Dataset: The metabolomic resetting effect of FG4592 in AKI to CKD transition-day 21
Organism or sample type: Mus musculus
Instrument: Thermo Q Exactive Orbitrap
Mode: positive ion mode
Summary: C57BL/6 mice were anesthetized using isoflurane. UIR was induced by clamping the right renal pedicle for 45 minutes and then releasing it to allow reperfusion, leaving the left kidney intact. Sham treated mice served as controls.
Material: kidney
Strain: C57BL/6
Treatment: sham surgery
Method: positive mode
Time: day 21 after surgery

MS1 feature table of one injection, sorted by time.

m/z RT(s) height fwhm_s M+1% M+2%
137.0 408 1.3e6 4 - -
199.2 408 9.9e5 53 - -
111.1 408 8.9e5 15 - -
127.1 408 7.1e5 12 - -
243.1 408 7.0e5 6 - -
196.1 408 4.7e5 7 - -
162.1 408 4.7e5 7 - -
117.1 408 4.6e5 6 - -
183.0 408 4.5e5 7 - -
249.1 408 4.3e5 73 - -
112.0 408 3.4e5 30 - -
168.1 408 3.1e5 19 - -
684.3 408 2.8e5 4 - -
222.1 408 2.7e5 16 - -
684.0 408 2.5e5 6 - -
205.1 409 2.4e6 15 - -
113.0 409 1.3e6 7 - -
116.1 409 9.6e5 6 - -
136.1 409 9.0e5 15 - -
348.1 409 8.4e5 12 - -
221.1 409 5.7e5 40 - -
107.1 409 5.5e5 30 - -
129.1 409 5.3e5 20 - -
295.1 409 4.1e5 9 - -
281.1 409 3.9e5 12 - -
88.1 409 3.6e5 122 - -
110.5 409 3.1e5 10 - -
137.1 409 2.6e5 38 - -
665.9 409 2.4e5 14 - -
171.1 411 2.0e6 6 13 8
242.2 411 1.1e6 5 - -
143.0 411 5.1e5 226 - -
223.1 411 5.0e5 17 - -
185.1 411 2.9e5 18 - -
169.1 411 2.7e5 6 - -
99.1 411 2.6e5 11 - -
117.1 411 2.4e5 12 - -
409.7 412 4.9e5 5 - -
171.1 412 4.0e5 21 - -
177.0 412 2.9e5 95 - -
125.1 412 2.4e5 15 - -
293.2 414 3.2e6 6 - -
114.1 414 1.5e6 14 - -
144.1 414 1.4e6 13 - -
127.0 414 1.3e6 283 - -
244.2 414 1.1e6 5 - -
144.1 414 9.6e5 12 - -
231.2 414 7.3e5 5 - -
129.1 414 4.5e5 6 - -
187.1 414 2.5e5 12 - -
413.6 416 2.8e6 5 - -
413.4 416 2.4e6 5 - -
264.2 416 1.5e6 5 - -
517.0 416 1.3e6 5 - -
300.2 416 7.0e5 5 - -
527.4 416 5.8e5 8 - -
283.2 416 5.4e5 6 - -
151.1 416 4.4e5 6 - -
688.4 416 4.3e5 5 - -
197.1 416 4.2e5 6 - -
138.1 416 3.8e5 11 - -
152.1 416 2.3e5 8 - -
175.1 417 2.3e6 5 - -
190.0 417 1.6e6 29 6 19
217.2 417 6.0e5 6 - -
815.2 417 2.3e5 6 - -
132.1 419 4.2e6 17 - -
83.1 419 3.2e6 12 - -
205.1 419 1.9e6 8 - -
175.1 419 9.0e5 5 - -
156.0 419 7.4e5 14 13 -
146.1 419 7.4e5 9 15 -
128.1 419 3.7e5 12 - -
140.1 419 3.1e5 32 - -
286.2 419 3.1e5 15 - -
145.0 420 1.0e6 353 - -
144.1 420 9.7e5 12 10 -
194.1 420 7.6e5 23 - -
225.1 420 4.5e5 8 - -
155.1 420 2.3e5 23 - -
171.1 422 2.1e6 9 - -
158.1 422 2.1e6 8 6 -
245.2 422 8.2e5 14 - -
151.1 422 4.9e5 26 - -
237.1 422 4.8e5 6 - -
286.1 422 4.5e5 8 - -
338.1 422 2.7e5 8 - -
503.7 422 2.6e5 6 - -
117.1 422 2.5e5 6 - -
158.1 423 1.4e6 8 9 -
526.4 423 6.2e5 8 - -
221.2 423 2.9e5 26 - -
526.9 423 2.9e5 8 - -
132.1 425 4.2e6 12 - -
190.0 425 2.6e6 48 13 -
290.2 425 1.2e6 6 - -
263.7 425 1.2e6 9 - -
166.1 425 1.1e6 46 - -
263.9 425 9.1e5 8 17 -
351.2 425 5.0e5 9 23 -
434.8 425 4.4e5 6 - -
244.2 425 4.3e5 8 - -
224.0 425 3.3e5 9 - -
206.1 425 3.3e5 35 - -
351.6 425 3.2e5 6 - -
98.1 425 3.2e5 32 - -
237.2 425 2.8e5 11 - -
171.1 426 2.2e6 11 - -
102.1 426 1.0e6 6 - -
301.1 426 9.7e5 38 14 -
160.1 426 4.7e5 14 - -
344.2 426 3.9e5 8 - -
179.1 426 2.4e5 6 - -
224.1 428 7.8e5 6 - -
222.1 428 4.0e5 11 - -
155.2 428 3.5e5 6 - -
187.1 428 2.8e5 17 - -
125.1 428 2.4e5 35 - -
114.1 430 3.7e6 12 7 -
457.1 430 1.3e6 5 19 -
144.1 430 1.2e6 21 - -
126.1 430 6.7e5 9 - -
253.2 430 5.8e5 6 - -
172.1 430 5.5e5 8 - -
154.1 430 5.3e5 8 - -
169.1 430 2.6e5 5 - -
200.2 430 2.5e5 6 - -
181.1 430 2.4e5 8 - -
224.1 431 6.4e5 9 - -
251.1 431 5.1e5 9 - -
114.1 431 4.7e5 23 - -
128.1 432 1.2e6 7 - -
144.1 432 9.9e5 12 - -
144.1 432 9.7e5 14 - -
180.1 432 8.2e5 6 - -
120.1 432 6.8e5 26 - -
151.1 432 5.5e5 12 - -
155.2 432 4.0e5 9 - -
326.2 432 3.0e5 9 - -
169.1 432 2.8e5 8 - -
344.2 434 1.6e6 6 25 -
254.1 434 6.0e5 5 - -
410.2 434 5.3e5 5 - -
90.5 434 3.4e5 26 - -
314.2 435 5.1e6 5 - -
155.0 435 2.9e6 6 8 -
160.1 435 1.9e6 6 6 -
111.1 435 7.4e5 8 - -
187.1 435 3.3e5 17 - -
139.0 435 2.8e5 23 - -
141.1 435 2.5e5 20 - -
112.0 435 2.5e5 23 - -
275.1 437 1.2e6 6 13 -
123.1 437 1.1e6 11 - -
107.1 437 5.2e5 15 - -
223.1 437 4.2e5 12 - -
205.1 439 2.0e6 6 - -
300.2 439 1.9e6 6 - -
599.4 439 1.3e6 6 30 -
113.0 439 1.2e6 6 - -
300.7 439 5.7e5 5 - -
129.1 439 5.6e5 18 - -
246.2 440 2.9e6 6 13 -
171.1 440 2.1e6 9 - -
324.2 440 1.8e6 97 - -
143.0 440 7.2e5 404 - -
129.1 440 4.4e5 90 - -
110.5 440 2.8e5 20 - -
132.1 442 4.3e6 11 6 -
200.0 442 1.6e6 54 - -
114.1 442 1.5e6 31 - -
128.1 442 1.1e6 26 - -
136.1 442 9.3e5 45 - -
202.2 442 9.1e5 5 - -
117.1 442 8.3e5 6 - -
222.1 442 7.9e5 6 - -
295.2 442 5.0e5 6 - -
128.1 442 3.6e5 14 - -
155.0 443 2.8e6 6 - -
205.1 443 2.2e6 24 13 -
234.1 443 1.0e6 5 12 -
294.9 443 1.0e6 8 - -
150.1 443 2.7e5 34 - -
265.2 445 6.1e5 6 - -
205.1 446 2.0e6 6 14 -
128.1 446 1.1e6 26 - -
223.2 446 9.5e5 8 - -
234.1 446 9.2e5 6 14 -
245.1 446 8.4e5 8 - -
217.1 446 7.0e5 6 - -
114.1 446 5.0e5 32 - -
132.1 448 3.9e6 6 - -
280.2 448 3.4e6 23 - -
171.1 448 1.9e6 9 18 -
113.0 448 1.3e6 64 - -
223.1 448 1.2e6 6 - -
245.1 448 9.2e5 9 - -
268.2 448 8.4e5 9 - -
247.2 448 3.3e5 6 - -
98.1 448 2.5e5 12 - -
144.1 449 1.3e6 22 7 -
190.1 449 8.2e5 6 - -
130.1 449 6.7e5 19 - -
171.1 449 4.2e5 34 - -
388.3 451 2.3e6 5 - -
366.2 451 9.4e5 6 - -
147.9 451 6.5e5 5 - -
111.1 451 6.4e5 12 - -
129.1 451 5.4e5 11 - -
112.1 451 3.1e5 103 - -
302.2 451 2.8e5 6 - -
245.2 451 2.8e5 12 - -
294.9 452 3.9e6 6 - -
599.4 452 3.8e6 6 34 -
300.7 452 3.3e6 6 - -
441.8 452 1.5e6 5 - -
442.3 452 7.3e5 5 - -
470.2 452 3.7e5 5 - -
377.1 454 1.4e6 5 - -
144.1 454 1.0e6 19 - -
146.1 454 4.1e5 109 17 -
138.1 454 4.0e5 9 - -
187.1 454 2.6e5 11 - -
350.2 454 2.4e5 6 - -
132.1 456 4.3e6 8 6 6
378.1 456 1.4e6 8 - -
102.1 456 1.3e6 404 - -
123.1 456 1.2e6 109 - -
272.2 456 1.0e6 5 - -
156.0 456 8.4e5 23 - -
284.2 456 6.1e5 9 - -
191.1 456 4.4e5 9 - -
439.2 456 4.2e5 9 - -
268.1 456 3.4e5 23 - -
360.2 456 3.1e5 8 - -
169.1 456 2.6e5 12 - -
284.5 456 2.4e5 8 - -
655.3 457 7.9e5 5 - -
655.0 457 6.9e5 5 - -
174.0 457 3.9e5 8 19 -
655.7 457 3.7e5 9 - -
139.0 457 3.5e5 23 - -
112.0 457 3.3e5 12 - -
171.1 459 2.1e6 6 11 -
151.1 459 5.3e5 15 - -
244.1 459 4.9e5 4 - -
158.1 459 4.1e5 6 - -
147.0 459 3.9e5 8 - -
187.1 459 3.5e5 14 - -
221.1 459 3.2e5 9 - -
141.1 459 2.6e5 15 - -
132.1 460 3.9e6 14 - -
102.1 460 2.0e6 6 6 -
128.1 460 1.1e6 4 - -
174.1 460 6.2e5 6 11 -
107.1 460 5.4e5 25 - -
263.1 460 3.7e5 8 - -
325.2 460 3.6e5 61 - -
139.1 460 3.0e5 29 - -
140.0 460 2.8e5 182 - -
117.1 460 2.4e5 9 - -
185.1 460 2.4e5 20 - -
155.0 462 3.4e6 6 - -
200.0 462 1.4e6 6 - -
113.0 462 1.3e6 6 - -
301.1 462 1.1e6 77 - -
144.1 462 1.1e6 6 - -
166.1 462 9.3e5 28 - -
199.2 462 8.4e5 31 - -
129.1 462 6.2e5 12 - -
130.1 462 6.1e5 12 - -
157.0 462 4.1e5 60 - -
237.2 462 3.0e5 58 - -
99.1 462 2.4e5 12 - -
102.1 465 1.1e6 8 - -
144.1 465 8.8e5 9 - -
245.2 465 8.6e5 8 - -
188.1 465 4.5e5 6 - -
289.2 465 3.3e5 9 - -
133.1 465 2.5e5 14 - -
155.1 465 2.4e5 34 - -
188.1 466 2.3e6 5 - -
226.1 466 1.7e6 5 12 -
328.2 466 1.4e6 6 - -
128.1 466 9.3e5 6 - -
169.1 466 5.8e5 6 - -
158.1 466 4.7e5 45 - -
171.1 468 2.1e6 14 - -
328.2 468 7.5e5 5 - -
267.2 468 4.6e5 8 - -
292.2 468 4.5e5 11 - -
90.5 468 3.2e5 35 - -
139.1 468 3.2e5 12 - -
312.2 468 3.2e5 8 - -
127.1 468 2.7e5 8 - -
200.0 469 1.4e6 6 - -
160.1 469 1.1e6 6 - -
144.1 469 1.1e6 6 - -
126.1 469 2.9e5 8 - -
292.4 469 2.8e5 17 - -
322.2 469 2.7e5 11 - -
110.1 469 2.6e5 89 - -
284.2 469 2.6e5 5 - -
180.1 471 3.4e6 4 4 4
118.1 471 1.2e6 8 - -
156.1 471 7.4e5 6 10 -
125.1 471 2.8e5 66 - -
156.1 471 2.4e5 15 - -
302.2 471 2.3e5 14 - -
105.0 472 1.1e6 4 - -
144.1 472 8.4e5 23 - -
194.1 472 8.2e5 9 - -
171.1 472 4.5e5 22 - -
119.1 472 3.5e5 25 - -
181.1 472 3.3e5 6 - -
176.1 472 3.0e5 8 - -
180.1 474 8.3e5 6 - -
375.1 474 4.7e5 6 - -
138.1 474 3.6e5 11 - -
321.1 476 1.6e6 6 - -
343.1 476 8.7e5 8 - -
137.1 476 4.5e5 9 - -
699.4 476 3.1e5 6 49 -
187.1 476 2.8e5 14 - -
134.1 476 2.8e5 15 - -
129.1 477 5.7e5 12 - -
191.1 477 4.8e5 6 - -
110.5 477 2.8e5 17 - -
141.1 477 2.7e5 18 - -
275.2 477 2.5e5 9 - -
179.1 477 2.4e5 41 - -
99.1 477 2.3e5 37 - -
416.2 479 3.7e6 5 23 -
226.1 479 2.9e6 5 16 -
476.3 479 2.6e6 5 - -
171.1 479 2.2e6 8 - -
128.1 479 1.2e6 28 - -
114.1 479 8.5e5 20 - -
111.1 479 8.0e5 29 - -
120.1 479 5.3e5 26 - -
107.1 479 5.1e5 25 - -
114.1 479 4.8e5 26 - -
132.1 479 4.5e5 11 - -
112.0 479 3.4e5 12 - -
219.1 479 3.1e5 5 - -
84.1 479 3.0e5 18 - -
185.1 479 2.9e5 23 - -
117.1 479 2.5e5 9 - -
226.1 480 7.6e5 6 - -
130.1 480 6.6e5 12 13 -
243.1 480 3.5e5 5 - -
139.0 480 3.1e5 46 - -
133.1 480 2.9e5 17 - -
206.1 480 2.7e5 14 - -
171.1 483 2.0e6 11 - -
166.1 483 9.8e5 34 - -
151.1 483 5.0e5 32 - -
128.1 483 3.2e5 9 - -
139.0 483 3.2e5 38 - -
141.1 483 2.8e5 8 - -
205.1 485 2.1e6 23 - -
136.1 485 9.8e5 34 - -
144.1 485 8.9e5 6 - -
152.1 485 2.9e5 101 - -
484.2 485 2.6e5 6 - -
139.0 485 2.5e5 5 - -
933.3 485 2.3e5 12 - -
258.1 486 9.2e5 5 13 -
169.1 486 2.9e5 43 - -
991.9 486 2.8e5 5 - -
205.1 488 1.9e6 9 - -
171.1 488 1.8e6 11 - -
158.1 488 5.1e5 52 - -
138.1 488 4.5e5 8 - -
111.1 489 2.6e6 6 - -
171.1 489 2.0e6 6 - -
224.1 489 8.7e5 8 14 -
158.1 489 4.8e5 35 - -
119.1 489 4.3e5 23 - -
221.1 489 4.2e5 85 - -
238.1 489 2.5e5 5 - -
113.0 491 1.1e6 6 - -
144.1 491 8.1e5 9 - -
129.1 491 5.4e5 12 - -
128.1 491 3.3e5 11 - -
206.1 492 3.2e5 8 - -
133.1 492 2.9e5 17 - -
237.2 492 2.5e5 15 - -
316.2 494 1.6e6 6 - -
170.1 494 1.2e6 6 - -
144.1 494 9.8e5 6 - -
188.1 494 7.2e5 8 - -
90.5 494 2.5e5 8 - -
172.1 496 1.2e6 6 - -
260.2 496 9.4e5 5 - -
443.3 496 8.2e5 6 - -
114.1 496 8.2e5 19 - -
210.1 496 7.6e5 6 - -
142.1 496 4.8e5 8 - -
279.2 496 4.1e5 9 - -
